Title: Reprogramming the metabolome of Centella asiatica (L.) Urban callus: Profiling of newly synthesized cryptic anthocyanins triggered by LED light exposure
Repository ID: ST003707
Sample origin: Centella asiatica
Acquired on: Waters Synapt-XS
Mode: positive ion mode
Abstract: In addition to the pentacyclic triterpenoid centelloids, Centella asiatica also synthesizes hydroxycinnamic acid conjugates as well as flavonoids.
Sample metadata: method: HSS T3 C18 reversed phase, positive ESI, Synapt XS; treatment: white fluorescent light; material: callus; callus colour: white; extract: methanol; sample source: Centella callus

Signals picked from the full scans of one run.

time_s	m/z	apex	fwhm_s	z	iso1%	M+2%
518	649.268	2.6e2	3	-	-	-
518	548.163	3.9e2	4	2	81	-
518	643.214	6.7e2	3	1	47	15
518	505.286	3.6e2	3	-	-	-
518	475.228	3.2e2	3	-	-	-
518	804.255	4.7e2	3	-	-	-
518	595.196	4.2e2	1	-	-	-
518	165.103	3.1e2	2	-	-	-
518	402.164	2.7e2	2	1	29	-
518	535.341	2.3e2	5	1	35	-
518	354.312	3.0e2	16	-	-	-
519	505.277	3.0e2	5	1	35	-
519	402.171	3.0e2	1	-	-	-
519	475.218	2.6e2	1	-	-	-
519	693.272	3.5e2	3	1	33	-
519	675.244	2.7e2	2	1	37	-
519	535.332	2.4e2	5	-	-	-
520	585.170	5.8e2	2	-	-	-
520	539.165	2.4e2	2	-	-	-
520	600.300	3.8e2	2	-	-	-
520	443.233	2.7e2	3	-	-	-
520	520.372	3.3e2	1	-	-	-
520	520.391	2.7e2	1	-	-	-
520	501.229	2.7e2	1	-	-	-
521	290.110	4.3e2	3	-	-	-
521	605.253	2.9e2	3	1	38	-
521	575.152	2.9e2	2	-	-	-
521	286.177	8.4e2	3	1	20	-
521	348.301	5.6e2	6	1	35	-
521	247.187	3.7e2	4	-	-	-
521	497.154	2.6e2	2	-	-	-
521	375.134	4.4e2	2	-	-	-
521	249.082	4.1e2	3	-	-	-
521	319.163	8.0e2	3	-	-	-
521	479.148	3.0e2	2	-	-	-
521	479.129	2.5e2	3	-	-	-
522	164.055	2.4e2	5	-	-	-
522	355.130	6.1e2	5	1	21	-
522	520.194	2.8e2	2	-	-	-
522	398.243	2.7e2	2	-	-	-
522	181.063	2.4e2	4	-	-	-
522	1033.304	2.5e2	1	-	-	-
522	1033.359	3.3e2	2	1	54	-
522	1033.339	3.2e2	3	-	-	-
522	398.252	3.2e2	2	-	-	-
523	337.119	6.2e2	5	-	-	-
523	679.232	3.8e2	2	1	45	-
523	535.157	3.3e2	1	-	-	-
523	539.142	3.0e2	2	-	-	-
523	304.077	2.8e2	2	-	-	-
524	224.146	3.0e2	3	-	-	-
524	404.183	2.4e2	2	-	-	-
524	1119.334	3.1e2	2	-	-	-
524	1119.374	2.6e2	3	1	63	27
524	280.117	2.6e2	11	-	-	-
524	521.180	2.5e2	1	-	-	-
525	521.165	2.4e2	3	-	-	-
525	1205.365	6.7e2	3	1	48	22
525	655.222	2.9e2	3	1	36	-
525	387.176	3.5e2	3	-	-	-
526	635.247	6.7e2	3	1	40	-
526	1205.390	4.1e2	3	1	79	36
526	200.004	2.8e2	2	-	-	-
526	251.146	2.7e2	3	-	-	-
526	442.131	2.6e2	2	-	-	-
526	181.065	3.5e2	4	-	-	-
526	605.182	5.5e2	3	-	-	-
526	1205.338	4.7e2	3	-	-	-
526	498.222	2.6e2	2	-	-	-
526	625.164	5.3e2	3	1	41	-
526	692.277	4.0e2	3	1	31	-
526	667.265	3.4e2	3	1	42	-
526	529.248	2.5e2	2	-	-	-
526	507.293	2.4e2	4	-	-	-
526	429.207	3.0e2	1	-	-	-
526	418.199	2.9e2	3	-	-	-
527	669.293	6.5e2	2	1	34	15
527	506.793	3.6e2	2	-	-	-
527	683.268	3.0e2	4	1	36	-
527	1012.568	2.6e2	4	-	-	-
527	541.681	2.7e2	3	-	-	-
527	506.802	2.6e2	3	-	-	-
528	224.147	2.8e2	3	-	-	-
528	273.181	3.2e2	2	-	-	-
528	354.309	2.6e2	3	-	-	-
529	924.320	3.7e2	1	-	-	-
529	509.209	2.8e2	3	-	-	-
529	464.315	2.5e2	3	1	36	-
529	535.151	4.4e2	7	-	-	-
529	555.158	2.7e2	3	-	-	-
530	449.144	8.7e2	2	-	-	-
530	573.208	3.2e2	2	1	45	-
530	401.191	2.7e2	2	-	-	-
530	549.166	2.7e2	7	-	-	-
530	224.144	3.2e2	4	-	-	-
530	555.173	2.4e2	1	-	-	-
530	401.178	2.4e2	2	-	-	-
531	569.367	4.8e2	3	2	54	-
531	342.132	4.5e2	3	-	-	-
531	354.312	3.0e2	12	-	-	-
531	665.272	3.3e2	1	-	-	-
531	502.273	3.1e2	1	-	-	-
531	354.202	3.1e2	2	-	-	-
532	354.206	3.6e2	2	-	-	-
532	187.142	2.4e2	14	-	-	-
532	429.170	5.2e2	3	-	-	-
532	600.300	5.2e2	3	1	32	-
532	224.147	3.2e2	5	-	-	-
532	423.134	3.0e2	3	-	-	-
532	605.268	3.0e2	3	1	62	-
532	284.160	2.7e2	2	-	-	-
532	605.248	2.5e2	2	-	-	-
532	423.118	2.5e2	3	-	-	-
532	181.100	7.2e2	2	-	-	-
532	600.314	5.1e2	3	1	29	-
532	200.004	4.8e2	17	-	-	-
532	451.155	3.9e2	2	-	-	-
533	535.154	4.6e2	2	-	-	-
533	508.221	4.2e2	2	-	-	-
533	505.154	2.5e2	4	-	-	-
533	371.231	3.5e2	2	-	-	-
533	171.163	3.1e2	19	-	-	-
533	548.167	4.8e2	3	-	-	-
533	538.160	3.9e2	3	1	37	-
534	1039.285	2.4e2	3	-	-	-
534	539.330	3.5e2	2	-	-	-
534	654.300	7.3e2	3	-	-	-
534	517.179	3.8e2	1	-	-	-
534	693.243	3.1e2	3	-	-	-
534	654.288	7.6e2	3	1	47	16
534	340.249	5.2e2	3	1	32	-
534	551.142	4.2e2	2	-	-	-
534	505.661	2.4e2	2	-	-	-
534	693.255	2.9e2	3	-	-	-
535	559.216	3.6e2	2	-	-	-
536	259.216	6.6e2	2	-	-	-
536	665.259	2.6e2	4	-	-	-
536	259.222	6.2e2	3	-	-	-
536	890.261	5.4e2	3	1	46	28
536	476.211	4.3e2	2	1	27	-
536	624.271	4.2e2	2	1	34	-
536	629.227	2.7e2	2	-	-	-
536	211.114	8.0e2	3	-	-	-
536	481.168	6.7e2	2	1	33	-
536	247.186	4.1e2	11	-	-	-
536	277.152	2.7e2	2	-	-	-
536	465.145	2.5e2	1	-	-	-
537	548.157	6.8e2	9	2	57	-
537	704.185	5.1e2	3	1	48	-
537	505.150	3.3e2	2	-	-	-
537	401.188	3.2e2	2	-	-	-
537	331.174	2.6e2	2	-	-	-
537	551.148	4.3e2	5	-	-	-
537	465.136	2.7e2	3	-	-	-
537	280.112	2.5e2	1	-	-	-
537	224.146	3.5e2	8	-	-	-
537	231.069	3.1e2	1	-	-	-
538	409.122	4.2e2	3	-	-	-
538	584.690	3.4e2	6	-	-	-
538	548.661	3.1e2	2	-	-	-
538	421.313	3.0e2	3	-	-	-
538	617.202	2.6e2	2	-	-	-
539	358.175	4.3e2	2	1	31	-
539	620.206	3.3e2	3	1	46	-
539	609.267	3.1e2	2	1	28	-
539	617.191	2.8e2	3	1	38	-
539	784.268	2.9e2	3	1	54	-
539	656.310	2.6e2	2	-	-	-
539	441.207	4.0e2	3	-	-	-
539	603.181	3.5e2	2	-	-	-
539	656.300	2.6e2	1	1	50	-
539	620.221	3.1e2	3	-	-	-
539	747.244	2.4e2	4	1	40	-
540	692.277	6.4e2	3	-	-	-
540	423.124	6.0e2	4	-	-	-
540	247.186	4.7e2	12	-	-	-
540	585.172	4.3e2	5	-	-	-
540	427.209	2.6e2	2	-	-	-
540	411.180	2.5e2	3	-	-	-
540	441.136	4.7e2	4	1	43	-
540	515.215	3.4e2	1	-	-	-
540	498.216	3.0e2	2	-	-	-
540	585.195	2.8e2	3	-	-	-
540	411.122	2.8e2	4	-	-	-
540	579.250	2.7e2	3	-	-	-
540	337.119	2.7e2	3	-	-	-
540	251.146	4.6e2	3	-	-	-
540	267.143	2.8e2	3	-	-	-
540	707.252	2.5e2	3	-	-	-
541	181.064	7.8e2	4	-	-	-
541	529.246	5.3e2	1	-	-	-
541	354.312	3.6e2	5	-	-	-
541	693.281	3.1e2	3	1	27	-
541	355.129	2.5e2	3	-	-	-
541	501.158	2.4e2	5	-	-	-
541	670.312	2.3e2	2	-	-	-
541	481.159	4.5e2	3	-	-	-
541	501.148	2.4e2	2	-	-	-
542	515.115	3.5e2	1	-	-	-
542	669.280	5.4e2	1	-	-	-
